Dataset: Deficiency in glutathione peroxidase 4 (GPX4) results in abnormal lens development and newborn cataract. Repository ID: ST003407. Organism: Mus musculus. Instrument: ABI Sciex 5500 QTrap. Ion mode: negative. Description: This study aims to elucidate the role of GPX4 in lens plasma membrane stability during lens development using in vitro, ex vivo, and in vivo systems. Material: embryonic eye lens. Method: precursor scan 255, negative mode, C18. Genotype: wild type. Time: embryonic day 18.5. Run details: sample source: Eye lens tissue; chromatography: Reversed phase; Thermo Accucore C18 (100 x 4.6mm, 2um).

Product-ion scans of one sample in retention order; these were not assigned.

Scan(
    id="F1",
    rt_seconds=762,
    mz=[321.30, 341.00, 358.86, 363.62, 379.00, 418.92, 424.70, 512.00, 646.60, 674.35, 690.96, 700.93, 716.80, 743.18, 751.00, 765.55, 776.82, 803.41],
    h=[2, 2, 5, 2, 2, 2, 1, 2, 1, 3, 15, 52, 100, 5, 2, 3, 2, 4]
)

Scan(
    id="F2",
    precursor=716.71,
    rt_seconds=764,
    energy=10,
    mz=[253.31, 255.23, 281.21, 283.30, 297.71, 356.03, 369.20, 388.24, 424.92, 452.22, 478.22, 488.99, 512.92, 528.92, 532.96, 608.99, 716.41, 716.90],
    h=[5, 77, 100, 5, 5, 4, 4, 7, 2, 15, 5, 2, 2, 2, 2, 2, 47, 11]
)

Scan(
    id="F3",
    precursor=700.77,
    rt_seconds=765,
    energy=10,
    mz=[255.22, 281.24, 314.99, 337.04, 349.05, 351.10, 375.23, 401.35, 418.17, 419.30, 436.19, 436.70, 444.15, 462.24, 464.20, 581.03, 700.41, 700.98],
    h=[30, 100, 3, 5, 5, 3, 11, 4, 21, 3, 70, 4, 8, 17, 10, 4, 19, 5]
)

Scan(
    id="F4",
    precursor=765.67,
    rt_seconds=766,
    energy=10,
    mz=[378.10, 425.04, 510.90, 717.49, 719.45, 765.98],
    h=[42, 16, 42, 14, 100, 14]
)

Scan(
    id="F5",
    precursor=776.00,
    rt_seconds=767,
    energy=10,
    mz=[329.24, 331.25, 331.55, 348.02, 436.16, 444.32, 462.19, 464.28, 465.29, 466.32, 478.06, 478.39, 512.00, 592.00, 595.90, 716.40, 755.93, 775.83],
    h=[32, 100, 11, 8, 7, 8, 16, 18, 7, 11, 6, 6, 8, 12, 7, 21, 8, 20]
)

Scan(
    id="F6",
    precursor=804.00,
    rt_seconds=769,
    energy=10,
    mz=[313.37, 314.33, 331.15, 357.25, 359.28, 369.92, 452.00, 561.83, 575.91, 579.94, 603.86, 620.00, 629.88, 707.10, 723.80, 743.92, 763.88, 803.91],
    h=[45, 29, 33, 27, 30, 31, 33, 26, 56, 52, 33, 31, 26, 30, 34, 100, 43, 25]
)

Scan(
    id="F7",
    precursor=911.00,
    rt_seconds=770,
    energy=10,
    mz=[302.98, 322.95, 386.93, 400.90, 490.92, 498.97, 521.10, 537.25, 577.91, 587.05, 598.97, 606.92, 626.88, 666.86, 686.90, 726.95, 762.86, 775.39],
    h=[35, 28, 29, 32, 43, 45, 71, 100, 29, 53, 37, 44, 47, 32, 37, 44, 40, 35]
)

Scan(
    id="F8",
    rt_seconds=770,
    mz=[319.06, 322.84, 342.89, 358.76, 398.33, 419.33, 613.29, 649.12, 675.43, 691.01, 701.14, 716.95, 742.86, 751.00, 768.77, 776.15, 785.08, 803.03],
    h=[3, 3, 2, 10, 4, 2, 3, 2, 8, 14, 90, 100, 5, 4, 4, 6, 2, 6]
)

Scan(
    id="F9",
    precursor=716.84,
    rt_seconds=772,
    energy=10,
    mz=[253.20, 255.21, 255.75, 281.24, 283.33, 327.10, 392.87, 411.90, 427.00, 451.00, 452.20, 469.00, 470.92, 478.19, 596.94, 652.91, 676.86, 716.89],
    h=[31, 82, 14, 100, 6, 11, 6, 10, 6, 11, 19, 9, 9, 6, 6, 8, 13, 41]
)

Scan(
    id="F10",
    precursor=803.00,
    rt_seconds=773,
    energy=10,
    mz=[334.99, 336.99, 342.94, 374.95, 376.97, 424.95, 458.99, 462.87, 492.43, 512.88, 518.85, 538.89, 550.84, 576.94, 612.85, 743.00, 762.98, 802.85],
    h=[26, 19, 100, 30, 19, 16, 15, 19, 14, 14, 24, 22, 27, 15, 16, 16, 20, 20]
)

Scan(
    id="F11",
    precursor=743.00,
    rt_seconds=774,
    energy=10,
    mz=[281.23, 282.21, 349.02, 422.96, 432.91, 444.80, 452.82, 457.00, 460.12, 478.25, 479.19, 496.95, 519.00, 614.83, 618.83, 656.91, 662.85, 743.38],
    h=[100, 30, 4, 6, 5, 7, 8, 6, 5, 25, 12, 8, 13, 6, 5, 5, 7, 17]
)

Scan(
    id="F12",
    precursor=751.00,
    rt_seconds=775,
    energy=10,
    mz=[303.22, 304.20, 305.34, 331.26, 332.25, 342.92, 376.94, 394.99, 398.90, 436.18, 464.24, 465.23, 471.00, 510.95, 544.80, 570.94, 730.85, 750.96],
    h=[97, 36, 30, 89, 86, 26, 52, 27, 29, 56, 100, 59, 23, 38, 26, 21, 51, 87]
)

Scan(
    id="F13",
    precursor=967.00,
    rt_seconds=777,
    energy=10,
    mz=[304.98, 340.15, 360.99, 472.98, 496.86, 507.04, 555.07, 580.94, 586.95, 598.95, 658.88, 702.88, 742.83, 748.98, 766.94, 846.79, 946.83, 966.91],
    h=[49, 45, 64, 64, 50, 62, 45, 64, 51, 49, 78, 73, 45, 54, 100, 47, 68, 68]
)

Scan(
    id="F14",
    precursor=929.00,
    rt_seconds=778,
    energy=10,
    mz=[309.04, 314.98, 346.99, 466.89, 525.00, 552.95, 574.90, 578.80, 590.85, 594.90, 596.94, 622.97, 662.99, 704.94, 744.86, 764.83, 928.75, 928.95],
    h=[59, 100, 69, 90, 77, 72, 74, 69, 92, 67, 79, 72, 100, 77, 64, 67, 64, 100]
)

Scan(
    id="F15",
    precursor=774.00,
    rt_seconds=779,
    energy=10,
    mz=[327.21, 329.17, 401.39, 403.29, 446.22, 452.17, 457.94, 462.20, 464.25, 481.85, 521.91, 525.95, 633.84, 693.93, 716.50, 753.82, 773.85, 774.37],
    h=[20, 56, 18, 29, 31, 18, 13, 25, 100, 15, 13, 23, 17, 19, 16, 17, 68, 34]
)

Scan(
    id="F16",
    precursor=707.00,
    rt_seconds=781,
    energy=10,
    mz=[316.99, 348.97, 376.95, 406.98, 408.90, 443.00, 456.99, 458.95, 462.97, 502.91, 506.87, 522.98, 586.93, 606.92, 626.89, 646.91, 686.92, 706.86],
    h=[30, 29, 36, 39, 28, 49, 37, 34, 45, 43, 32, 26, 33, 31, 27, 66, 51, 100]
)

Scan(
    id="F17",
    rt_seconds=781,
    mz=[320.77, 359.04, 387.00, 674.50, 690.67, 701.23, 716.98, 736.86, 744.94, 750.43, 769.42, 777.04, 803.07, 956.50],
    h=[1, 2, 2, 7, 13, 100, 75, 2, 5, 3, 2, 8, 9, 1]
)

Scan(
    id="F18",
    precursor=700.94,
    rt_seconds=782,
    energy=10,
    mz=[255.22, 256.20, 281.24, 282.19, 372.94, 375.34, 384.94, 418.24, 419.25, 436.21, 437.15, 462.18, 464.31, 486.95, 516.85, 601.10, 700.88, 701.33],
    h=[18, 5, 100, 9, 2, 3, 2, 15, 4, 38, 8, 7, 5, 5, 4, 7, 5, 9]
)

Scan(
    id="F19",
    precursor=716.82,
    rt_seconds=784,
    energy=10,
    mz=[253.21, 255.24, 281.25, 281.82, 283.25, 344.98, 390.91, 403.00, 417.02, 424.81, 430.86, 452.13, 452.89, 480.19, 493.02, 616.80, 656.83, 716.60],
    h=[19, 72, 100, 5, 13, 5, 4, 8, 10, 4, 5, 16, 3, 5, 5, 14, 4, 16]
)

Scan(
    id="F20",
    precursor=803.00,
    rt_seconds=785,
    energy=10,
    mz=[255.24, 326.96, 367.07, 385.03, 456.88, 461.99, 485.97, 489.00, 502.98, 520.96, 550.80, 594.92, 644.80, 662.84, 743.35, 782.80, 802.95, 803.12],
    h=[48, 19, 67, 21, 23, 29, 19, 25, 21, 56, 19, 38, 50, 21, 100, 56, 38, 19]
)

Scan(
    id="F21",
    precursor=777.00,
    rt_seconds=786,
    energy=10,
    mz=[253.19, 255.23, 300.99, 313.29, 329.20, 331.27, 332.25, 462.24, 463.21, 464.26, 478.19, 532.92, 552.97, 592.90, 716.97, 717.38, 756.97, 776.89],
    h=[35, 60, 31, 22, 25, 100, 48, 39, 23, 34, 25, 24, 21, 27, 21, 66, 37, 28]
)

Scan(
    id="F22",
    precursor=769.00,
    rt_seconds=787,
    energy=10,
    mz=[281.25, 282.21, 284.33, 305.24, 306.26, 307.27, 309.15, 436.20, 437.19, 496.98, 502.98, 562.85, 608.86, 624.96, 644.92, 701.37, 708.83, 768.95],
    h=[27, 13, 12, 100, 62, 17, 14, 33, 27, 13, 15, 28, 32, 17, 14, 32, 13, 30]
)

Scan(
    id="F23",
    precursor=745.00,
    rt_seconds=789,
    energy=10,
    mz=[255.19, 281.24, 281.65, 282.27, 283.26, 284.22, 309.33, 394.85, 460.95, 462.20, 480.24, 540.85, 554.80, 584.98, 624.94, 664.83, 744.84, 745.39],
    h=[5, 100, 14, 34, 42, 22, 17, 6, 5, 5, 13, 6, 8, 5, 6, 5, 7, 10]
)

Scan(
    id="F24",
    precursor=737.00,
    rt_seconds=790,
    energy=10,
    mz=[309.10, 340.90, 345.00, 374.88, 393.15, 412.91, 450.91, 453.02, 472.96, 490.88, 492.92, 516.89, 532.95, 554.95, 572.92, 676.97, 716.89, 736.85],
    h=[32, 47, 39, 76, 32, 42, 47, 47, 63, 42, 34, 42, 58, 39, 55, 45, 79, 100]
)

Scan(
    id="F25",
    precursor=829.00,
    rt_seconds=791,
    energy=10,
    mz=[281.17, 305.22, 305.75, 306.30, 367.32, 394.30, 439.01, 468.99, 480.19, 518.83, 529.00, 588.97, 624.88, 644.84, 768.40, 768.91, 769.45, 828.85],
    h=[37, 100, 9, 78, 49, 10, 12, 9, 12, 11, 12, 20, 11, 12, 10, 10, 18, 12]
)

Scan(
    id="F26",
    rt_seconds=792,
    mz=[322.45, 333.95, 359.07, 399.15, 674.66, 690.68, 701.38, 717.28, 730.81, 744.73, 750.82, 765.03, 768.83, 778.51, 793.02, 804.90, 829.88, 851.44],
    h=[1, 1, 2, 1, 6, 11, 54, 81, 2, 72, 7, 3, 2, 88, 4, 100, 5, 2]
)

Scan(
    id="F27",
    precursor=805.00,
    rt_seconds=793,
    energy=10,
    mz=[253.18, 255.23, 256.24, 281.27, 282.24, 402.96, 424.93, 449.94, 453.00, 462.27, 480.21, 480.81, 481.49, 506.29, 507.25, 744.41, 745.42, 784.93],
    h=[5, 68, 15, 83, 23, 5, 3, 8, 15, 5, 28, 11, 3, 34, 9, 58, 100, 22]
)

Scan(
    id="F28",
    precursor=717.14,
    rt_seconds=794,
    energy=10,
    mz=[256.26, 281.21, 311.09, 338.92, 384.87, 403.00, 412.98, 433.06, 490.93, 492.99, 532.91, 576.87, 584.88, 656.84, 677.14, 716.86, 717.34, 717.50],
    h=[54, 69, 46, 23, 46, 46, 38, 92, 50, 38, 81, 27, 46, 35, 31, 100, 38, 31]
)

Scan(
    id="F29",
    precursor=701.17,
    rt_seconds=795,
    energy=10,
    mz=[255.20, 256.22, 281.21, 282.20, 375.17, 390.95, 418.35, 436.19, 437.20, 447.14, 457.01, 462.21, 463.19, 468.94, 580.89, 600.95, 700.89, 701.46],
    h=[13, 21, 100, 75, 17, 14, 30, 38, 51, 13, 16, 19, 35, 18, 14, 17, 16, 40]
)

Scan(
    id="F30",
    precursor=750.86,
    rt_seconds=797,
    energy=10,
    mz=[227.20, 255.27, 303.19, 305.26, 331.24, 403.15, 417.00, 418.22, 436.20, 446.27, 452.24, 462.29, 463.01, 464.25, 546.94, 586.84, 690.43, 750.95],
    h=[43, 25, 100, 14, 45, 17, 15, 21, 20, 41, 22, 10, 18, 66, 29, 11, 51, 23]
)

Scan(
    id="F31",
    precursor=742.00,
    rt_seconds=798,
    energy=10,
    mz=[279.24, 281.27, 282.05, 309.31, 360.97, 389.95, 408.06, 424.98, 478.22, 489.90, 513.92, 558.05, 574.05, 602.05, 681.85, 721.96, 741.85, 742.38],
    h=[4, 100, 8, 4, 4, 4, 3, 3, 25, 5, 3, 4, 4, 8, 9, 17, 13, 39]
)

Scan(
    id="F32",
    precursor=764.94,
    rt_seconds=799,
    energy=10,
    mz=[313.00, 323.05, 396.90, 449.01, 470.95, 492.90, 520.86, 525.10, 555.84, 576.80, 595.95, 600.89, 664.99, 684.90, 704.39, 704.93, 718.74, 764.85],
    h=[75, 55, 36, 84, 82, 52, 66, 41, 64, 55, 55, 59, 43, 80, 100, 64, 55, 39]
)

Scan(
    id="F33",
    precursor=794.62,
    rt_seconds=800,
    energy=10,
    mz=[255.27, 281.22, 281.74, 283.25, 287.31, 303.26, 331.26, 333.26, 370.92, 431.85, 462.15, 480.25, 506.26, 510.92, 688.40, 744.39, 794.39, 794.85],
    h=[15, 34, 11, 21, 10, 48, 95, 43, 20, 18, 17, 42, 36, 10, 10, 100, 13, 13]
)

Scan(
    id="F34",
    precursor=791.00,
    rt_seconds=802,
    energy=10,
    mz=[412.99, 434.95, 438.91, 446.89, 486.90, 496.95, 526.86, 538.99, 546.92, 566.89, 586.92, 626.90, 650.85, 670.90, 750.86, 770.91, 790.85, 791.00],
    h=[58, 61, 56, 70, 77, 73, 73, 61, 74, 70, 100, 61, 61, 80, 69, 85, 83, 77]
)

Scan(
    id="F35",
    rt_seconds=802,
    mz=[358.87, 690.79, 701.36, 718.34, 744.92, 751.00, 764.72, 778.97, 804.93, 825.15],
    h=[1, 2, 5, 26, 16, 2, 1, 100, 83, 1]
)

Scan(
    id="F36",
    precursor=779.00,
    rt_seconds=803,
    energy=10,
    mz=[255.23, 255.54, 256.22, 333.40, 376.94, 409.15, 419.85, 471.02, 474.95, 480.20, 481.20, 489.08, 618.85, 718.42, 718.91, 719.38, 738.94, 778.88],
    h=[100, 11, 20, 4, 3, 2, 2, 2, 2, 29, 11, 3, 7, 26, 2, 44, 2, 5]
)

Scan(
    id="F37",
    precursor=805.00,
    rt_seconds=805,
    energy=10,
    mz=[255.24, 255.71, 256.25, 281.21, 281.79, 282.19, 379.01, 480.23, 481.20, 506.28, 507.19, 560.92, 676.84, 744.40, 745.39],
    h=[80, 10, 18, 100, 9, 9, 5, 37, 4, 28, 22, 6, 5, 70, 32]
)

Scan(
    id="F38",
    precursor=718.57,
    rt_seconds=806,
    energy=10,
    mz=[255.20, 436.90, 480.24, 510.88, 718.49, 718.85],
    h=[100, 3, 24, 2, 22, 3]
)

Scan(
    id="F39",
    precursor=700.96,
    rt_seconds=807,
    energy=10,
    mz=[255.23, 281.22, 281.52, 282.22, 418.21, 436.21, 437.21, 462.20, 463.17, 476.93, 496.97, 516.87, 580.92, 600.90, 620.90, 661.03, 680.90, 700.88],
    h=[36, 70, 38, 25, 33, 100, 39, 33, 23, 26, 35, 30, 42, 31, 38, 24, 36, 47]
)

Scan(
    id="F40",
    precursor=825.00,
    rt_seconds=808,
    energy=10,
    mz=[255.21, 430.83, 480.21, 480.99, 524.95, 557.05, 576.84, 581.00, 590.88, 592.97, 600.81, 619.04, 620.94, 636.94, 704.93, 718.38, 719.36, 804.83],
    h=[69, 19, 37, 18, 23, 19, 21, 34, 18, 19, 33, 18, 19, 26, 18, 35, 100, 47]
)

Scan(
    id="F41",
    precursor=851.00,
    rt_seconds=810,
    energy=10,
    mz=[255.21, 281.23, 309.10, 330.97, 339.03, 486.91, 506.18, 507.26, 546.98, 586.90, 604.92, 606.93, 626.93, 730.93, 744.43, 745.40, 750.84, 850.89],
    h=[27, 18, 23, 15, 24, 15, 28, 18, 22, 16, 22, 32, 21, 23, 92, 100, 17, 33]
)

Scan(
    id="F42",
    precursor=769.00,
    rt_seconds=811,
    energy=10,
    mz=[255.20, 305.25, 387.04, 391.25, 406.94, 508.91, 535.09, 538.90, 544.97, 564.88, 568.87, 588.96, 604.93, 668.90, 708.92, 728.92, 748.85, 769.04],
    h=[46, 61, 46, 43, 52, 36, 41, 34, 43, 61, 51, 49, 100, 60, 34, 43, 57, 33]
)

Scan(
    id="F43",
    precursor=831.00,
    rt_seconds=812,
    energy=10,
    mz=[279.13, 281.25, 282.26, 299.20, 307.25, 308.21, 309.27, 369.00, 488.20, 506.23, 507.26, 534.92, 546.93, 547.95, 556.88, 770.41, 771.43, 831.00],
    h=[6, 100, 13, 5, 21, 8, 5, 6, 13, 51, 19, 6, 6, 7, 13, 64, 70, 8]
)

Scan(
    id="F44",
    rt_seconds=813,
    mz=[358.79, 701.19, 718.52, 745.00, 767.16, 778.88, 794.89, 804.96, 824.96],
    h=[2, 4, 31, 19, 2, 100, 1, 54, 1]
)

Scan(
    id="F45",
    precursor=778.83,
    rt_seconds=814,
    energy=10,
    mz=[224.08, 255.22, 331.40, 333.35, 462.21, 462.96, 464.22, 480.21, 481.23, 508.36, 566.84, 718.39, 718.93, 719.43, 758.85, 778.90],
    h=[3, 99, 6, 3, 17, 3, 2, 76, 2, 2, 2, 100, 2, 2, 2, 3]
)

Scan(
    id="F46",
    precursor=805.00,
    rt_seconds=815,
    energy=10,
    mz=[255.27, 256.25, 281.25, 282.22, 309.30, 452.93, 462.23, 480.20, 480.38, 481.19, 506.23, 507.21, 520.95, 560.91, 724.91, 744.44, 745.40, 805.00],
    h=[39, 6, 40, 23, 5, 3, 3, 16, 7, 10, 12, 6, 4, 4, 3, 39, 100, 9]
)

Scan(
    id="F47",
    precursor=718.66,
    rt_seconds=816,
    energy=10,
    mz=[255.23, 255.72, 255.92, 282.20, 283.29, 303.08, 349.02, 387.05, 414.85, 440.97, 462.16, 474.83, 480.19, 480.37, 514.99, 554.80, 718.44, 718.91],
    h=[100, 2, 4, 4, 3, 3, 2, 5, 4, 2, 4, 2, 20, 3, 2, 4, 26, 1]
)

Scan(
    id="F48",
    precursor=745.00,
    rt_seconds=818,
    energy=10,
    mz=[255.20, 281.25, 282.23, 376.94, 393.17, 396.87, 412.98, 416.94, 439.10, 460.91, 480.20, 500.88, 560.83, 601.03, 664.82, 684.87, 724.97, 744.89],
    h=[78, 100, 14, 11, 12, 15, 13, 17, 15, 12, 12, 15, 14, 18, 17, 11, 35, 32]
)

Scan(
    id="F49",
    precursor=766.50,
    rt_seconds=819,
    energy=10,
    mz=[255.29, 259.23, 283.28, 283.68, 303.22, 303.53, 305.26, 320.99, 333.30, 378.85, 418.93, 435.01, 480.23, 516.91, 522.93, 540.92, 716.44, 766.34],
    h=[8, 8, 7, 7, 100, 10, 19, 8, 8, 13, 8, 7, 18, 7, 13, 9, 18, 32]
)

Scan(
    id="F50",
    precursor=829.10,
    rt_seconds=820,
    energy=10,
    mz=[305.23, 306.29, 364.98, 401.07, 413.25, 414.95, 468.94, 500.89, 506.98, 564.93, 574.91, 582.96, 584.89, 616.91, 664.95, 668.96, 728.99, 769.39],
    h=[68, 56, 38, 35, 32, 56, 45, 61, 33, 43, 43, 37, 57, 33, 62, 58, 42, 100]
)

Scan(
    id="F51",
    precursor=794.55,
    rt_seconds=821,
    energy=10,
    mz=[255.27, 255.42, 281.29, 301.17, 303.32, 319.05, 331.23, 380.98, 462.25, 465.06, 466.91, 480.25, 490.96, 506.28, 531.03, 546.86, 590.88, 744.41],
    h=[33, 8, 58, 16, 57, 11, 62, 11, 23, 11, 9, 14, 11, 19, 15, 9, 9, 100]
)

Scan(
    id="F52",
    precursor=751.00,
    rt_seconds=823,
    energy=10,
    mz=[255.20, 331.23, 410.89, 423.03, 441.04, 464.21, 476.87, 530.89, 546.95, 568.97, 586.90, 606.89, 610.91, 631.04, 650.85, 690.85, 730.90, 750.89],
    h=[37, 26, 20, 42, 26, 25, 40, 23, 29, 25, 37, 31, 37, 25, 44, 38, 26, 100]
)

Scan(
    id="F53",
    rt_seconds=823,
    mz=[358.95, 405.00, 418.85, 520.33, 702.35, 718.69, 744.83, 764.14, 769.41, 778.83, 804.99, 855.06],
    h=[1, 1, 1, 1, 4, 41, 16, 1, 2, 100, 51, 1]
)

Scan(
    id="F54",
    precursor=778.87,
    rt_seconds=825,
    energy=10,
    mz=[115.71, 255.24, 255.57, 255.75, 256.24, 343.41, 391.01, 462.31, 480.25, 481.12, 488.95, 508.27, 718.40, 719.37, 738.75],
    h=[1, 100, 1, 4, 4, 1, 2, 7, 28, 1, 2, 1, 53, 6, 2]
)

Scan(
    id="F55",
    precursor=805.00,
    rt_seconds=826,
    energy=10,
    mz=[224.09, 255.27, 255.72, 256.20, 256.45, 281.23, 282.23, 462.30, 478.94, 480.28, 506.26, 507.17, 507.39, 580.92, 744.42, 745.05, 745.38, 805.03],
    h=[5, 100, 3, 12, 8, 44, 9, 3, 3, 28, 16, 9, 8, 9, 41, 4, 38, 12]
)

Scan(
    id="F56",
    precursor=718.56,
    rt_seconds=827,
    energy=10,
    mz=[255.26, 256.40, 316.91, 384.87, 412.88, 415.04, 426.93, 474.90, 480.20, 494.95, 508.21, 514.97, 524.80, 574.93, 618.80, 698.81, 718.38, 718.85],
    h=[100, 5, 3, 3, 4, 3, 8, 5, 17, 5, 3, 2, 3, 2, 3, 8, 22, 15]
)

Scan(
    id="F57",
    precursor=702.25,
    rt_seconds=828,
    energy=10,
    mz=[253.20, 255.22, 328.02, 403.23, 413.92, 422.98, 452.06, 464.23, 482.17, 492.21, 492.86, 555.93, 601.99, 641.88, 644.35, 661.88, 701.91, 702.45],
    h=[36, 15, 47, 15, 18, 18, 23, 52, 15, 21, 35, 15, 21, 21, 23, 29, 100, 67]
)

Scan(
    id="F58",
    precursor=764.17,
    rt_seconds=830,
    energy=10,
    mz=[255.21, 336.06, 455.97, 460.00, 462.03, 519.95, 561.59, 563.55, 597.91, 619.92, 683.91, 703.44, 704.41, 718.46, 723.92, 743.90, 763.89, 764.36],
    h=[72, 30, 30, 28, 29, 44, 28, 34, 28, 28, 38, 27, 73, 100, 80, 62, 63, 50]
)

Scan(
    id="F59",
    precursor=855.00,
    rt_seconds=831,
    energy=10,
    mz=[303.25, 325.06, 332.27, 333.00, 355.01, 393.27, 417.05, 452.87, 475.94, 534.95, 608.87, 628.90, 630.84, 694.92, 754.85, 794.43, 795.45, 854.90],
    h=[37, 9, 7, 7, 11, 8, 6, 10, 6, 7, 6, 11, 18, 7, 7, 10, 100, 12]
)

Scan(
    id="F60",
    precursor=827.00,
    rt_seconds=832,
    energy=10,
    mz=[319.00, 398.81, 446.96, 452.85, 454.96, 456.88, 537.88, 542.89, 553.06, 562.91, 582.88, 618.96, 634.90, 638.89, 663.09, 706.93, 786.84, 826.88],
    h=[73, 70, 47, 68, 53, 47, 38, 52, 60, 47, 85, 43, 45, 38, 43, 60, 62, 100]
)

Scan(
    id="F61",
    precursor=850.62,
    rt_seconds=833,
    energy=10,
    mz=[255.19, 255.66, 281.24, 462.25, 477.10, 480.22, 482.95, 486.90, 488.20, 506.20, 508.95, 513.10, 546.91, 585.40, 706.86, 744.39, 770.84, 850.90],
    h=[12, 4, 42, 8, 3, 26, 3, 4, 8, 19, 6, 7, 4, 3, 6, 100, 6, 5]
)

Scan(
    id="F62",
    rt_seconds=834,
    mz=[339.17, 358.91, 378.73, 701.47, 718.70, 744.90, 751.29, 764.11, 770.22, 778.86, 794.62, 805.11, 823.82, 832.87],
    h=[2, 1, 2, 4, 43, 17, 3, 1, 2, 100, 2, 50, 2, 2]
)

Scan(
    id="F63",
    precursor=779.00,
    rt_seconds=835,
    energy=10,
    mz=[255.23, 255.64, 255.98, 256.23, 332.96, 369.10, 370.97, 462.24, 463.21, 480.22, 481.22, 494.96, 594.84, 635.00, 718.39, 718.80, 719.42, 778.89],
    h=[100, 3, 6, 11, 4, 9, 5, 4, 5, 34, 31, 5, 6, 4, 34, 10, 64, 9]
)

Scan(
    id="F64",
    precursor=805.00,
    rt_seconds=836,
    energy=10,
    mz=[255.20, 255.52, 256.34, 281.24, 281.71, 282.16, 437.06, 441.00, 480.23, 481.21, 481.75, 506.31, 507.20, 538.97, 561.01, 584.90, 744.41, 745.40],
    h=[94, 10, 51, 76, 6, 9, 5, 9, 24, 7, 7, 31, 12, 8, 11, 7, 72, 100]
)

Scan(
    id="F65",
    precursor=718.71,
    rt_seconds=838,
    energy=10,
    mz=[255.27, 315.00, 414.91, 436.96, 480.21, 514.95, 538.81, 613.03, 625.05, 678.94, 718.38, 718.60, 718.86],
    h=[100, 3, 2, 18, 36, 3, 4, 2, 12, 3, 2, 8, 17]
)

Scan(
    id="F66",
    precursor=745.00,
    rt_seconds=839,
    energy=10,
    mz=[255.23, 281.24, 301.11, 322.85, 376.98, 421.00, 460.98, 474.86, 480.26, 500.93, 502.87, 520.94, 560.91, 584.94, 624.89, 684.84, 724.94, 744.84],
    h=[88, 100, 33, 24, 28, 21, 33, 21, 30, 24, 23, 21, 25, 32, 30, 56, 22, 44]
)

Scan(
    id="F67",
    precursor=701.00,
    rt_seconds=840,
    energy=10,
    mz=[281.22, 282.35, 323.10, 340.95, 366.95, 437.20, 454.87, 456.89, 476.99, 491.01, 496.90, 516.99, 581.07, 601.00, 620.88, 640.91, 680.94, 700.91],
    h=[36, 38, 58, 34, 26, 36, 54, 25, 48, 25, 56, 41, 32, 27, 32, 36, 29, 100]
)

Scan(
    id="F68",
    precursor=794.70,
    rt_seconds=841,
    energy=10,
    mz=[255.25, 281.22, 303.03, 313.05, 331.31, 462.14, 466.16, 480.26, 506.30, 506.88, 510.98, 546.95, 568.90, 588.99, 694.89, 744.41, 774.79, 794.85],
    h=[100, 74, 21, 34, 57, 29, 28, 27, 22, 20, 27, 22, 28, 24, 39, 97, 27, 56]
)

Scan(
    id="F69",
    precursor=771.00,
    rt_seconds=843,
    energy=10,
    mz=[281.22, 315.05, 343.03, 354.98, 401.02, 411.06, 437.00, 458.95, 460.92, 466.94, 480.91, 505.01, 546.90, 566.93, 670.96, 710.85, 750.95, 770.90],
    h=[40, 65, 45, 48, 40, 40, 88, 78, 42, 50, 40, 47, 78, 45, 50, 67, 73, 100]
)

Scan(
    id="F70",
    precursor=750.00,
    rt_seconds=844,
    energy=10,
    mz=[255.29, 303.23, 322.95, 358.08, 359.13, 375.14, 436.20, 452.19, 457.90, 464.33, 475.98, 512.95, 543.99, 565.86, 629.99, 690.40, 729.91, 749.97],
    h=[67, 52, 25, 20, 52, 20, 30, 21, 44, 54, 20, 20, 20, 18, 20, 98, 23, 100]
)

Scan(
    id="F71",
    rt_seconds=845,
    mz=[303.00, 319.40, 359.42, 385.33, 393.36, 578.53, 702.29, 718.70, 744.93, 750.89, 763.19, 770.36, 778.83, 791.00, 804.88, 825.11, 833.23],
    h=[2, 2, 2, 1, 1, 3, 3, 24, 15, 3, 1, 2, 100, 2, 50, 3, 1]
)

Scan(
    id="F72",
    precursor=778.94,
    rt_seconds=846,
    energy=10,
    mz=[227.27, 255.26, 256.26, 362.98, 420.87, 430.95, 462.17, 480.27, 481.29, 534.89, 589.91, 614.88, 632.91, 659.10, 718.40, 719.11, 719.37, 778.86],
    h=[3, 100, 12, 2, 2, 3, 8, 26, 4, 4, 2, 2, 2, 3, 38, 3, 14, 2]
)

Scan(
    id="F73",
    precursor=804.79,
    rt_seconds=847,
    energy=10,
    mz=[255.21, 281.25, 281.61, 309.21, 382.91, 480.25, 488.24, 506.23, 536.99, 558.95, 744.40, 745.42, 745.62],
    h=[96, 50, 7, 4, 5, 29, 1, 38, 2, 5, 100, 4, 1]
)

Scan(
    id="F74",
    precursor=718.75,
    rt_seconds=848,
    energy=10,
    mz=[255.25, 474.94, 480.23, 494.95, 512.95, 579.00, 718.94],
    h=[100, 5, 21, 12, 18, 14, 5]
)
